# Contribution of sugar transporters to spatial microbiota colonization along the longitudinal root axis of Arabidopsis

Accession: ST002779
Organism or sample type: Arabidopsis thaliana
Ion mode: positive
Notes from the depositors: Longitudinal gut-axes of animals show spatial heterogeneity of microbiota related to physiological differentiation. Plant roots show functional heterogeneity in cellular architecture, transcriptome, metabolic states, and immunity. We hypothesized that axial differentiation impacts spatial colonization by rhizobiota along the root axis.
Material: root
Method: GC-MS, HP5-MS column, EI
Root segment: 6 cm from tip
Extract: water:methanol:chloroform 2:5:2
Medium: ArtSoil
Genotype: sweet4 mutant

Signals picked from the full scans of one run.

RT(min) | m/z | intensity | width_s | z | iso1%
23.92 | 182.1 | 5.5e3 | 2 | - | -
23.92 | 141.1 | 5.0e3 | 2 | - | -
23.92 | 101.0 | 4.6e3 | 3 | - | -
23.92 | 142.1 | 4.6e3 | 2 | - | -
23.92 | 269.1 | 4.4e3 | 3 | - | -
23.92 | 342.2 | 4.1e3 | 2 | - | -
23.92 | 186.1 | 3.9e3 | 2 | - | -
23.92 | 345.2 | 3.7e3 | 2 | - | -
23.92 | 353.3 | 3.6e3 | 2 | - | -
23.92 | 89.0 | 3.5e3 | 2 | - | -
23.92 | 168.1 | 3.4e3 | 2 | - | -
23.92 | 328.2 | 3.3e3 | 3 | - | -
23.92 | 485.4 | 3.1e3 | 2 | - | -
23.92 | 284.1 | 2.7e3 | 3 | - | -
23.92 | 170.1 | 2.7e3 | 2 | - | -
23.92 | 346.1 | 2.7e3 | 4 | - | -
23.92 | 126.0 | 2.7e3 | 6 | - | -
23.92 | 291.1 | 2.6e3 | 2 | - | -
23.92 | 242.2 | 2.6e3 | 3 | - | -
23.92 | 61.0 | 2.5e3 | 3 | - | -
23.92 | 194.1 | 2.5e3 | 3 | - | -
23.92 | 222.1 | 2.4e3 | 2 | - | -
23.92 | 180.1 | 2.3e3 | 3 | - | -
23.92 | 166.0 | 2.1e3 | 3 | - | -
23.92 | 290.2 | 1.9e3 | 2 | - | -
23.93 | 215.2 | 1.8e4 | 2 | - | -
23.93 | 117.0 | 1.7e4 | 2 | - | -
23.93 | 355.3 | 1.5e4 | 2 | - | -
23.93 | 137.1 | 1.4e4 | 2 | - | -
23.93 | 201.1 | 1.4e4 | 2 | - | -
23.93 | 303.3 | 1.4e4 | 2 | 1 | 34
23.93 | 171.1 | 1.3e4 | 2 | - | -
23.93 | 261.2 | 1.2e4 | 2 | 1 | 23
23.93 | 106.1 | 1.2e4 | 2 | - | -
23.93 | 259.2 | 1.1e4 | 2 | 1 | 26
23.93 | 354.3 | 1.1e4 | 2 | - | -
23.93 | 185.1 | 1.1e4 | 2 | - | -
23.93 | 158.1 | 1.1e4 | 2 | - | -
23.93 | 125.1 | 1.1e4 | 2 | - | -
23.93 | 144.1 | 1.1e4 | 2 | - | -
